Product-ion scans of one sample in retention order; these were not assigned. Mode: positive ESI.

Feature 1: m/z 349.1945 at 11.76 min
+++ (> 50 %): 347.1303
++ (10–50 %): 142.1242	151.1036	258.2597	106.0280	274.7788	347.1607	193.7813	281.1780	218.1870	309.1996	63.0912	319.2085	344.0798	214.9572	265.9597

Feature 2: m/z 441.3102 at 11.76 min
+++ (> 50 %): 406.3851	303.0824	408.6907	275.1021	173.0769	373.2669	190.0107	189.0218	295.1778	396.4207	438.4574	313.0845	267.9384	303.1844	333.9612	371.2208	439.2330	439.3351

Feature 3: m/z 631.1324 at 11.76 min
+++ (> 50 %): 158.9613	362.9282	226.9507	430.9111	628.7574
++ (10–50 %): 613.2542	629.0975	629.5558	629.4272	126.0724	628.3808	209.1364	581.3755	572.2815	216.2281	364.1054	221.0738	363.9308

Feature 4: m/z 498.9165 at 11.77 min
+++ (> 50 %): 226.9510
++ (10–50 %): 455.3155	158.9643	175.0169	463.2852
+ (≤ 10 %): 227.0213	333.1181	496.3216	458.9485	363.1788	445.4093	496.2196	283.1801	317.1499	408.8878	147.1841	433.2027	129.9896

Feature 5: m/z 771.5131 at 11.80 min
+++ (> 50 %): 769.4915	288.1962	195.0021
++ (10–50 %): 226.9498	430.9109	362.9242	213.7832	139.0229	526.0643	769.8609	566.8757	768.7495	195.0853	82.0648	550.8942	160.9597	575.5079	110.8724

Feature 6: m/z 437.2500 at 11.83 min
+++ (> 50 %): 252.7193	257.0714	274.8281	435.2244	57.9092	417.3033	214.2080	231.0563	418.3038	269.9581	409.2861	212.8327	242.9002	122.1006	353.1218	286.1746	132.9809	215.0854

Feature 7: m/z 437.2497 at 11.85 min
+++ (> 50 %): 386.3461	216.9250	303.0997	312.1944	273.0565	397.7275	434.2262	177.1370	261.1263	371.2361	192.0016	236.9827	301.1526	418.4587	252.1125	344.1942	257.1162	429.8379

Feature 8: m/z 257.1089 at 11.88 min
+++ (> 50 %): 175.0631	188.0738
++ (10–50 %): 213.0042	130.0080	59.0732	146.0590	159.0669	255.1483	189.0833	224.0244	255.2627	240.1393	226.9464	204.0231	210.8520	186.9866	255.1889

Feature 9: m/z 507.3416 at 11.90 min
+++ (> 50 %): 505.3458	469.3274	437.2367	184.8917	505.1342	423.1152	338.3237	244.1326	355.2897	373.0550	421.2206	504.4910	440.2835	259.1138	333.1394	504.9667	170.9629	254.2968

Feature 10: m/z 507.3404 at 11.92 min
+++ (> 50 %): 438.2421	505.3346	441.2960	437.2637	437.2312	333.9529	358.2056	298.1723	303.1024	162.9497	305.9774	479.2787	161.8541	244.2256	476.2994	470.2739
++ (10–50 %): 289.1335	433.7401

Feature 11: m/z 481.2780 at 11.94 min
+++ (> 50 %): 441.2957	443.3060
++ (10–50 %): 284.2916	255.7259	285.0705	210.9840	283.1421	441.3582	225.1594	398.3887	437.2356	462.3158	228.2301	293.1757	310.8862	256.0346	416.7979	311.1778

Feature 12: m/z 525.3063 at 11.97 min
+++ (> 50 %): 522.5989	523.5964
++ (10–50 %): 523.2543	190.1003	451.2213	229.0727	413.9147	288.1880	298.1753	522.7980	120.9879	240.2643	423.0198	518.3231	209.1124	477.4327	522.7174	272.1125

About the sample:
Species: Pseudomonas
Acquired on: maXis
Preparation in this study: Bacterial cultures extracted with ethyl acetate or methanol; LC-MS on a maXis qTOF.
Run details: extract: ethyl acetate
Study: Pseudomonas Isolates HumanLung CF
MassIVE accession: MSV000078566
